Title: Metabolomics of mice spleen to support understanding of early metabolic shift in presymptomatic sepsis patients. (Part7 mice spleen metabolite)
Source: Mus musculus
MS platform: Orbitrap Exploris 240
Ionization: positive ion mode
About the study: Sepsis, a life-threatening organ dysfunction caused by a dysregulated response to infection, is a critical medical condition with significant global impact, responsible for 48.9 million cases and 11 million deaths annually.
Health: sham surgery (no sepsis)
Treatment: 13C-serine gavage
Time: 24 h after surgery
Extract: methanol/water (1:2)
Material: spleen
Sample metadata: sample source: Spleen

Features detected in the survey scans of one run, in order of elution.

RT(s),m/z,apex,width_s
367,498.742,3.1e5,7
368,310.140,1.3e6,3
368,313.187,1.2e6,3
368,625.366,9.3e5,3
368,322.176,7.8e5,3
368,285.124,7.1e5,3
368,225.121,6.1e5,3
368,387.296,5.1e5,4
368,700.327,5.0e5,3
368,357.213,4.5e5,12
368,177.102,4.1e5,3
368,376.187,4.1e5,3
368,585.361,3.7e5,3
368,396.213,3.5e5,3
368,551.804,3.4e5,3
368,276.134,2.6e6,3
368,159.065,2.3e6,4
368,132.102,1.4e6,4
368,283.176,1.3e6,3
368,185.071,8.9e5,3
368,69.070,5.4e5,3
368,493.306,5.2e5,3
368,463.746,4.7e5,3
368,171.113,3.7e5,3
368,359.229,3.6e5,3
368,515.330,3.5e5,3
368,143.118,3.4e5,3
368,593.329,2.7e5,3
369,581.839,2.3e6,3
369,374.169,1.9e6,3
369,284.100,1.8e6,3
369,579.275,1.7e6,3
369,523.230,1.7e6,3
369,227.079,1.1e6,3
369,159.092,1.1e6,3
369,640.839,1.1e6,3
369,707.737,1.0e6,3
369,490.266,8.2e5,3
369,613.298,8.0e5,2
369,415.303,5.3e5,2
369,288.192,5.1e5,3
369,457.302,5.1e5,11
369,685.118,4.1e5,3
369,433.302,4.0e5,3
369,314.181,3.3e5,3
369,502.323,2.8e5,5
369,531.305,2.7e5,3
369,414.235,2.7e5,5
370,461.333,2.3e6,3
370,714.451,2.2e6,3
370,773.761,2.2e6,3
370,580.823,1.8e6,3
370,510.261,1.7e6,3
370,253.152,1.6e6,3
370,581.074,1.5e6,3
370,307.708,1.5e6,3
370,331.198,1.3e6,3
370,373.245,1.2e6,3
370,130.086,1.1e6,3
370,441.228,9.8e5,3
370,72.081,9.7e5,3
370,368.229,9.3e5,3
370,459.318,9.0e5,3
370,483.315,8.8e5,2
370,421.261,7.7e5,3
370,481.300,4.8e5,3
370,305.022,4.7e5,3
370,419.242,3.4e5,4
370,794.946,2.9e5,3
370,566.568,2.8e6,3
370,566.317,2.6e6,3
370,575.768,1.9e6,3
370,324.155,1.7e6,3
370,455.240,1.5e6,3
370,421.285,1.3e6,3
370,580.572,1.2e6,3
370,477.328,1.1e6,2
370,269.147,9.2e5,4
370,570.072,9.1e5,3
370,117.055,8.4e5,4
370,290.171,8.1e5,3
370,498.242,7.3e5,3
370,312.153,5.5e5,2
370,134.081,5.2e5,4
370,507.266,4.5e5,3
370,326.207,4.4e5,5
370,584.578,4.1e5,3
370,762.082,3.4e5,3
370,456.743,3.1e5,3
370,671.352,2.8e5,3
370,201.123,2.7e5,7
370,693.059,2.7e5,3
371,426.235,2.8e6,3
371,192.069,2.0e6,3
371,414.214,1.7e6,3
371,144.066,1.7e6,3
371,392.714,1.2e6,3
371,358.198,1.1e6,3
371,648.025,1.0e6,3
371,174.058,9.8e5,3
371,146.063,8.3e5,3
371,759.427,7.4e5,3
371,741.753,7.0e5,2
371,214.051,6.9e5,2
371,906.830,6.7e5,3
371,150.058,6.0e5,7
371,104.053,5.7e5,3
371,451.217,4.8e5,3
371,907.165,4.6e5,3
371,393.248,4.2e5,3
371,497.296,3.5e5,3
371,346.179,3.2e5,3
371,444.318,2.8e5,7
372,446.232,2.7e6,3
372,289.116,2.7e6,3
372,259.105,2.3e6,3
372,473.240,1.5e6,3
372,120.081,9.4e5,3
372,249.123,8.3e5,3
372,185.128,7.4e5,3
372,973.515,7.4e5,3
372,191.118,7.2e5,3
372,525.232,5.9e5,4
372,260.160,5.5e5,3
372,529.287,4.8e5,5
372,496.288,4.8e5,3
372,495.281,3.8e5,3
372,465.273,3.5e5,5
372,337.048,3.5e5,3
372,219.113,3.0e5,3
372,74.060,2.9e5,7
372,693.831,2.2e6,3
372,202.078,2.0e6,15
372,316.127,1.8e6,3
372,243.134,1.7e6,3
372,649.345,1.6e6,3
372,261.144,1.6e6,3
372,402.235,1.1e6,3
372,450.235,9.3e5,3
372,296.158,9.0e5,4
372,401.203,8.4e5,3
372,168.099,8.2e5,3
372,146.125,7.1e5,3
372,499.324,6.0e5,3
372,203.086,5.7e5,9
372,696.385,5.7e5,3
372,472.217,5.5e5,3
372,430.303,5.2e5,3
372,146.124,4.5e5,3
372,282.142,4.1e5,5
373,265.122,2.8e6,3
373,599.390,2.0e6,3
373,462.890,1.6e6,3
373,379.877,1.4e6,3
373,752.454,1.2e6,3
373,472.324,9.2e5,3
373,572.312,9.0e5,3
373,534.290,7.9e5,3
373,800.932,7.8e5,3
373,394.197,6.8e5,2
373,300.700,5.9e5,3
373,387.297,5.7e5,3
373,424.217,5.6e5,3
373,749.382,5.1e5,3
373,817.775,4.5e5,3
373,143.082,3.6e5,3
373,613.333,3.2e5,3
373,318.166,3.0e5,3
374,304.187,1.5e6,3
374,308.197,1.2e6,3
374,340.151,1.0e6,3
374,398.239,8.1e5,3
374,701.381,7.3e5,3
374,326.169,7.3e5,3
374,526.288,6.5e5,3
374,526.037,6.2e5,3
374,215.139,5.5e5,3
374,679.295,4.6e5,3
374,405.249,4.1e5,3
374,669.303,3.0e5,3
374,701.714,2.9e5,4
374,135.102,2.9e5,3
374,763.081,2.2e6,3
374,572.813,2.2e6,3
374,278.197,1.7e6,3
374,555.387,1.6e6,3
374,572.562,1.5e6,3
374,792.404,1.1e6,3
374,573.314,7.1e5,3
374,507.724,6.4e5,3
374,725.664,5.3e5,3
374,725.914,4.8e5,3
374,756.067,4.6e5,3
374,147.076,4.6e5,3
374,643.381,3.4e5,5
374,346.137,2.7e5,5
375,553.822,2.2e6,3
375,500.356,1.7e6,3
375,607.078,1.7e6,3
375,314.208,1.7e6,3
